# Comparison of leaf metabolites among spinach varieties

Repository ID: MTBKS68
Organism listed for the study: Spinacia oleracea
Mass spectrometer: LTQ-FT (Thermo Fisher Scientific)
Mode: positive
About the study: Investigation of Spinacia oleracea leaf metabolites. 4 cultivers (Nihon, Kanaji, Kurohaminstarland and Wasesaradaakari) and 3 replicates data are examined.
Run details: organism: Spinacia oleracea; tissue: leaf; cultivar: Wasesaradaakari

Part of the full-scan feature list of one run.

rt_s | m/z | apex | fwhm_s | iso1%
2776 | 235.180 | 1.7e5 | 13 | 24
2776 | 380.032 | 7.3e4 | 7 | -
2786 | 377.041 | 5.1e4 | 110 | -
2806 | 601.425 | 4.1e5 | 44 | 47
2806 | 783.558 | 6.6e4 | 37 | -
2820 | 235.180 | 1.7e5 | 21 | -
2825 | 235.180 | 1.8e5 | 28 | -
2839 | 235.181 | 2.0e5 | 13 | -
2843 | 716.523 | 1.2e5 | 95 | -
2845 | 235.180 | 2.0e5 | 19 | -
2845 | 782.555 | 1.8e5 | 79 | 34
2861 | 235.180 | 1.9e5 | 17 | -
2864 | 782.537 | 2.2e5 | 134 | 39
2864 | 782.587 | 1.3e5 | 136 | -
2866 | 782.508 | 6.0e4 | 74 | 42
2866 | 391.286 | 5.3e4 | 20 | 61
2869 | 782.571 | 2.6e6 | 70 | 47
2869 | 764.533 | 4.4e5 | 61 | 46
2869 | 378.035 | 3.7e5 | 124 | 12
2869 | 391.287 | 7.4e4 | 24 | 43
2869 | 617.421 | 4.8e4 | 71 | -
2871 | 235.181 | 1.9e5 | 20 | -
2873 | 377.042 | 6.0e4 | 133 | -
2882 | 779.553 | 5.5e4 | 48 | -
2884 | 601.426 | 6.0e5 | 32 | 46
2887 | 585.436 | 5.4e4 | 46 | -
2889 | 585.452 | 9.3e5 | 46 | 37
2890 | 778.550 | 1.0e5 | 50 | -
2890 | 626.479 | 7.7e4 | 43 | 57
2892 | 747.506 | 4.8e5 | 44 | 52
2892 | 567.441 | 4.8e4 | 34 | 34
2902 | 235.180 | 1.4e5 | 13 | 21
2902 | 1355.784 | 6.1e4 | 58 | -
2903 | 1101.698 | 6.0e4 | 167 | 71
2905 | 643.589 | 7.9e4 | 63 | 45
2909 | 666.605 | 6.6e4 | 58 | 28
2910 | 235.180 | 1.5e5 | 7 | -
2914 | 380.032 | 9.3e4 | 53 | -
2925 | 235.181 | 1.6e5 | 7 | -
2938 | 738.507 | 2.1e5 | 58 | 51
2940 | 810.917 | 6.3e4 | 288 | -
2964 | 377.041 | 5.0e4 | 8 | -
2984 | 235.181 | 1.5e5 | 15 | -
2997 | 235.180 | 2.1e5 | 77 | 19
2997 | 1139.652 | 6.8e4 | 272 | -
2999 | 380.032 | 8.4e4 | 46 | -
3018 | 377.041 | 6.3e4 | 16 | -
3025 | 378.035 | 2.9e5 | 36 | -
3025 | 380.032 | 1.0e5 | 55 | -
3029 | 377.041 | 6.7e4 | 23 | -
3032 | 794.578 | 1.2e5 | 35 | 47
3038 | 756.554 | 2.0e5 | 112 | -
3047 | 757.557 | 9.9e4 | 112 | -
3047 | 377.041 | 6.8e4 | 22 | -
3047 | 1140.656 | 4.8e4 | 265 | -
3047 | 379.038 | 4.7e4 | 19 | -
3052 | 619.436 | 1.2e5 | 11 | 45
3052 | 617.419 | 4.7e4 | 14 | -
3064 | 380.032 | 9.5e4 | 55 | 28
3070 | 235.180 | 2.7e5 | 70 | 20
3075 | 303.640 | 5.5e4 | 8 | 52
3078 | 608.295 | 2.2e6 | 30 | 16
3078 | 235.180 | 3.1e5 | 37 | 20
3078 | 304.148 | 6.7e4 | 16 | -
3078 | 303.650 | 6.6e4 | 10 | 33
3078 | 607.254 | 5.3e4 | 7 | 26
3083 | 607.273 | 4.6e5 | 27 | 40
3083 | 1213.577 | 1.8e5 | 22 | 86
3083 | 303.646 | 1.8e5 | 7 | -
3085 | 607.291 | 5.8e6 | 27 | -
3085 | 235.181 | 2.8e5 | 9 | -
3085 | 377.041 | 8.0e4 | 36 | -
3089 | 303.646 | 1.7e5 | 16 | 28
3092 | 1215.561 | 4.9e4 | 43 | -
3098 | 376.033 | 4.7e4 | 11 | -
3101 | 376.038 | 4.8e5 | 147 | -
3101 | 378.035 | 3.8e5 | 27 | -
3106 | 380.032 | 1.1e5 | 21 | -
3106 | 377.041 | 6.9e4 | 61 | -
3106 | 379.038 | 4.8e4 | 79 | -
3113 | 1123.678 | 1.6e5 | 244 | 70
3119 | 378.035 | 3.8e5 | 8 | -
3119 | 609.280 | 3.6e5 | 104 | 32
3119 | 235.180 | 3.0e5 | 21 | 22
3119 | 380.032 | 1.0e5 | 8 | -
3130 | 378.035 | 3.3e5 | 11 | -
3135 | 235.180 | 2.7e5 | 31 | 1
3137 | 376.039 | 3.2e5 | 8 | -
3140 | 235.180 | 2.9e5 | 13 | -
3142 | 378.035 | 3.1e5 | 8 | -
3148 | 378.035 | 2.7e5 | 8 | -
3155 | 235.180 | 2.5e5 | 7 | -
3157 | 378.035 | 2.8e5 | 20 | -
3158 | 871.573 | 3.7e5 | 127 | 57
3160 | 235.180 | 2.5e5 | 20 | -
3177 | 235.180 | 2.5e5 | 29 | -
3179 | 377.041 | 5.5e4 | 29 | -
3186 | 607.291 | 3.0e5 | 21 | 40
3196 | 617.420 | 2.1e5 | 19 | 45
3196 | 766.547 | 9.6e4 | 24 | -
